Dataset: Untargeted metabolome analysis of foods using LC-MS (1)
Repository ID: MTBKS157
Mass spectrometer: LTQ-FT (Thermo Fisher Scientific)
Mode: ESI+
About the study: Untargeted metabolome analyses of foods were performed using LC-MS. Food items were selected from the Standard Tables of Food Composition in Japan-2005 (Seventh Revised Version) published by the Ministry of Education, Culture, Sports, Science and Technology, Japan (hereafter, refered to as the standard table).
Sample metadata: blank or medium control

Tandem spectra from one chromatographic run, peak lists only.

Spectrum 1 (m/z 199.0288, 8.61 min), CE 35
big peaks (> 30 %): m/z 120.999,154.090,157.901,181.012
mid-size peaks (10–30 %): m/z 98.051,101.125,114.078,124.976,141.037,171.073
small peaks (≤ 10 %): m/z 140.029

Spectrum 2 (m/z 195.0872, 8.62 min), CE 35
big peaks (> 30 %): m/z 138.053
mid-size peaks (10–30 %): m/z 176.951
small peaks (≤ 10 %): m/z 132.990,150.991,153.932,162.880

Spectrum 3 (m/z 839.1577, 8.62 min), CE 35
big peaks (> 30 %): m/z 793.942
mid-size peaks (10–30 %): m/z 606.491,804.783,809.447,830.464

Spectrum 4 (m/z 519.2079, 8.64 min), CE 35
big peaks (> 30 %): m/z 263.149,280.969,500.789
mid-size peaks (10–30 %): m/z 393.187
small peaks (≤ 10 %): m/z 322.791,447.427

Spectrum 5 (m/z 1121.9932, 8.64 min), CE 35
big peaks (> 30 %): m/z 890.110,989.983,991.049
mid-size peaks (10–30 %): m/z 666.124,778.100,779.178,878.094,879.059,890.980,1085.247
small peaks (≤ 10 %): m/z 646.146,678.130,1038.427,1089.975

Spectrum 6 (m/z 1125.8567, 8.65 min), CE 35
big peaks (> 30 %): m/z 601.559,672.493,733.065,747.364
mid-size peaks (10–30 %): m/z 387.699,1045.489,1071.988

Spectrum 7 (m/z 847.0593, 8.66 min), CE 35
big peaks (> 30 %): m/z 257.459

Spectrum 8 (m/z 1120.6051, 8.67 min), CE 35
big peaks (> 30 %): m/z 566.250,766.519,877.979,989.924,1024.363,1107.122
mid-size peaks (10–30 %): m/z 765.818,778.135
small peaks (≤ 10 %): m/z 555.285,1074.998

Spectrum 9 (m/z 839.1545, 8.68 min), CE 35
big peaks (> 30 %): m/z 433.973,809.005

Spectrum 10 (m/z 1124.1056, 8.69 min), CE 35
big peaks (> 30 %): m/z 488.219,992.264,1001.210,1006.445

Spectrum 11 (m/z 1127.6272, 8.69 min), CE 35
big peaks (> 30 %): m/z 686.297

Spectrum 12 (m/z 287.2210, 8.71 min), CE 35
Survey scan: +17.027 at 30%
big peaks (> 30 %): m/z 147.091,231.282,269.165,275.322
mid-size peaks (10–30 %): m/z 122.952,199.141,225.071,228.975,241.168,245.064,245.814,251.212,259.307
small peaks (≤ 10 %): m/z 270.051

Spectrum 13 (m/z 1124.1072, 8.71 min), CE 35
big peaks (> 30 %): m/z 614.425

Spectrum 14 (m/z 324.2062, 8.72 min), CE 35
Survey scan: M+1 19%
big peaks (> 30 %): m/z 269.279
mid-size peaks (10–30 %): m/z 268.230

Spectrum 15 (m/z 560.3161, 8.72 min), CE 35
big peaks (> 30 %): m/z 178.594,263.963,441.587,498.026
mid-size peaks (10–30 %): m/z 514.023

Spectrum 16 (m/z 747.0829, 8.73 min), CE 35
big peaks (> 30 %): m/z 484.918,744.621

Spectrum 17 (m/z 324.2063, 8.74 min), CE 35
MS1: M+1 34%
big peaks (> 30 %): m/z 269.255
mid-size peaks (10–30 %): m/z 268.174
small peaks (≤ 10 %): m/z 279.033,280.113

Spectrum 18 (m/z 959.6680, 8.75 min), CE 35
big peaks (> 30 %): m/z 484.696

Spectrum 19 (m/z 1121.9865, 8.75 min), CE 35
big peaks (> 30 %): m/z 889.974,990.003
mid-size peaks (10–30 %): m/z 789.972,991.047,1121.971
small peaks (≤ 10 %): m/z 667.240,678.180,778.165,779.006,830.553,878.425,970.051

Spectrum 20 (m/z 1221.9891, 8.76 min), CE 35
big peaks (> 30 %): m/z 990.275,1090.051
mid-size peaks (10–30 %): m/z 765.952,878.166,890.461,977.996,995.928,1091.260
small peaks (≤ 10 %): m/z 548.129,683.148,779.459,784.187,879.306

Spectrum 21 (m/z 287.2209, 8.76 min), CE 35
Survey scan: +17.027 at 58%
big peaks (> 30 %): m/z 194.978,225.262,269.206
mid-size peaks (10–30 %): m/z 227.063,246.098,270.201
small peaks (≤ 10 %): m/z 199.215,228.158

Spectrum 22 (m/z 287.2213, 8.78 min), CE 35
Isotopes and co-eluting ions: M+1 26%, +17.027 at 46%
big peaks (> 30 %): m/z 269.165,275.922
mid-size peaks (10–30 %): m/z 213.249,243.230
small peaks (≤ 10 %): m/z 168.158,222.140,241.187,245.930

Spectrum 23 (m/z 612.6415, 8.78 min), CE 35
big peaks (> 30 %): m/z 355.266,448.202,566.182,594.505

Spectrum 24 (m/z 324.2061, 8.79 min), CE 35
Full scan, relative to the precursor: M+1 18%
big peaks (> 30 %): m/z 269.149
small peaks (≤ 10 %): m/z 212.177,212.932,255.268

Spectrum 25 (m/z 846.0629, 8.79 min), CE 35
big peaks (> 30 %): m/z 797.638
mid-size peaks (10–30 %): m/z 777.652

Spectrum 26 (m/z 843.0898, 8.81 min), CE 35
big peaks (> 30 %): m/z 732.302,814.692,824.382

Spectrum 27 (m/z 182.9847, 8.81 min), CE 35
big peaks (> 30 %): m/z 141.830
small peaks (≤ 10 %): m/z 159.751

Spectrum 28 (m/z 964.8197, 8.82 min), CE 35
big peaks (> 30 %): m/z 919.137
mid-size peaks (10–30 %): m/z 742.008,947.531

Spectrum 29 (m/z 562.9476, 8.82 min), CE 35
big peaks (> 30 %): m/z 489.129,533.612
mid-size peaks (10–30 %): m/z 500.537

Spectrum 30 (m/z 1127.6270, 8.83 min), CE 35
big peaks (> 30 %): m/z 1091.640

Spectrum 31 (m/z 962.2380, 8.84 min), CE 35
big peaks (> 30 %): m/z 651.661

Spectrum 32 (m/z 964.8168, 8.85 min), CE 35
big peaks (> 30 %): m/z 841.255,928.974

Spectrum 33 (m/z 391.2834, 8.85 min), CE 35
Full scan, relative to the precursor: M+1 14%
big peaks (> 30 %): m/z 149.028,150.012,167.140,167.943,278.911,280.068
mid-size peaks (10–30 %): m/z 120.988,292.158,346.150,353.786,357.410,368.905,374.010,374.807

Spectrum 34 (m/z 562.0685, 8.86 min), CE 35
big peaks (> 30 %): m/z 236.000,320.194,422.135
mid-size peaks (10–30 %): m/z 516.256,520.470

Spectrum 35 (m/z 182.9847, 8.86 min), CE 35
big peaks (> 30 %): m/z 123.048,138.821,159.853,165.094,166.151
mid-size peaks (10–30 %): m/z 113.009,114.039,157.063,170.868
small peaks (≤ 10 %): m/z 108.933,127.037

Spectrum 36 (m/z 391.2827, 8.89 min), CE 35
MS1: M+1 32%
big peaks (> 30 %): m/z 148.889,280.008
mid-size peaks (10–30 %): m/z 227.240,259.223
small peaks (≤ 10 %): m/z 279.077

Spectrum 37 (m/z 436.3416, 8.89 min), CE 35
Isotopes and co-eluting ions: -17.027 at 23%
big peaks (> 30 %): m/z 391.149
mid-size peaks (10–30 %): m/z 278.929,409.122
small peaks (≤ 10 %): m/z 166.969,178.189,245.272,292.330,391.941,395.068,418.224,419.490

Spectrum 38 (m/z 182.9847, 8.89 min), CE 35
big peaks (> 30 %): m/z 141.917

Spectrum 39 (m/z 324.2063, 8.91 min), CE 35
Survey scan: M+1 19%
big peaks (> 30 %): m/z 268.133
small peaks (≤ 10 %): m/z 212.103

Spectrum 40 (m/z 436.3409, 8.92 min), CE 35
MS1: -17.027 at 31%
big peaks (> 30 %): m/z 391.138
small peaks (≤ 10 %): m/z 223.060,328.813,394.845,418.750

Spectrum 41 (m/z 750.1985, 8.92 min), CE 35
big peaks (> 30 %): m/z 372.103,412.366,676.652,703.541,720.634
mid-size peaks (10–30 %): m/z 718.087

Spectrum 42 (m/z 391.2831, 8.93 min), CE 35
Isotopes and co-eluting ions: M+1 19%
big peaks (> 30 %): m/z 149.182,150.057,278.771,279.995
mid-size peaks (10–30 %): m/z 167.960,302.961,346.974,355.974
small peaks (≤ 10 %): m/z 251.223,288.785,346.201,350.907

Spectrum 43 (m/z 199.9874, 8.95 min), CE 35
big peaks (> 30 %): m/z 158.893
small peaks (≤ 10 %): m/z 181.883

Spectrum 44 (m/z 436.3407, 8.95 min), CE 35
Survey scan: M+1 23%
big peaks (> 30 %): m/z 391.005
mid-size peaks (10–30 %): m/z 427.279
small peaks (≤ 10 %): m/z 389.973,395.033,406.410

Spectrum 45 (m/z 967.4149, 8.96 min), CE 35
big peaks (> 30 %): m/z 528.208,932.277
mid-size peaks (10–30 %): m/z 754.160

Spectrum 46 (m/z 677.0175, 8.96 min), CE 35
big peaks (> 30 %): m/z 676.609,677.411

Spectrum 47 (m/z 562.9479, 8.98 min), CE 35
big peaks (> 30 %): m/z 498.925,545.154

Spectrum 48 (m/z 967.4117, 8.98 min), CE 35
big peaks (> 30 %): m/z 925.351,931.649

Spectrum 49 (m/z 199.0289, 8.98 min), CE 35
big peaks (> 30 %): m/z 82.901,95.976,96.972,110.865,121.089,123.144,126.134,135.155,181.173
mid-size peaks (10–30 %): m/z 84.869,138.906,140.955,152.824,182.139

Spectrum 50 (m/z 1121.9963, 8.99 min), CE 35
big peaks (> 30 %): m/z 990.069,991.169
mid-size peaks (10–30 %): m/z 574.933,777.963,878.312
small peaks (≤ 10 %): m/z 378.119

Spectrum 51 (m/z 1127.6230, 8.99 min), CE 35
big peaks (> 30 %): m/z 308.173,1110.377,1113.814

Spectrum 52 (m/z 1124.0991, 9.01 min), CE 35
big peaks (> 30 %): m/z 952.012,992.384

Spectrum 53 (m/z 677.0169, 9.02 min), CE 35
big peaks (> 30 %): m/z 613.340,658.763
mid-size peaks (10–30 %): m/z 616.699

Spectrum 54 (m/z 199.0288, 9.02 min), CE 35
big peaks (> 30 %): m/z 82.971,157.964,163.014,180.890
mid-size peaks (10–30 %): m/z 98.859,105.094,125.040,134.894
small peaks (≤ 10 %): m/z 95.027,100.001,106.932,126.075,128.075,157.009

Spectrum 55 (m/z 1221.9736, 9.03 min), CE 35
big peaks (> 30 %): m/z 878.231,890.180,978.180,990.039,991.095,1090.049,1090.847
mid-size peaks (10–30 %): m/z 778.263,854.150,879.453
small peaks (≤ 10 %): m/z 654.524,666.907,766.039,858.968

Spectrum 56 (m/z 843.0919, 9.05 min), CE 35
big peaks (> 30 %): m/z 285.598,807.305,821.659
mid-size peaks (10–30 %): m/z 522.795

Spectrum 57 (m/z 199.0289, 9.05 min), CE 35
big peaks (> 30 %): m/z 83.042,109.146,111.053,158.118,181.180
mid-size peaks (10–30 %): m/z 96.966,108.013,120.876,124.845,140.874,153.197,163.108
small peaks (≤ 10 %): m/z 83.916,107.112

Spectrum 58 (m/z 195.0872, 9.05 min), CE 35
big peaks (> 30 %): m/z 137.972
mid-size peaks (10–30 %): m/z 122.850,133.003
small peaks (≤ 10 %): m/z 151.860,153.989,166.007,166.861,177.079

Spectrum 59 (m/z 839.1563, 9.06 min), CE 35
big peaks (> 30 %): m/z 273.936,767.703
mid-size peaks (10–30 %): m/z 385.762

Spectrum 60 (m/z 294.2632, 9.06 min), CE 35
big peaks (> 30 %): m/z 249.152
mid-size peaks (10–30 %): m/z 231.059
small peaks (≤ 10 %): m/z 252.744,254.273,276.268
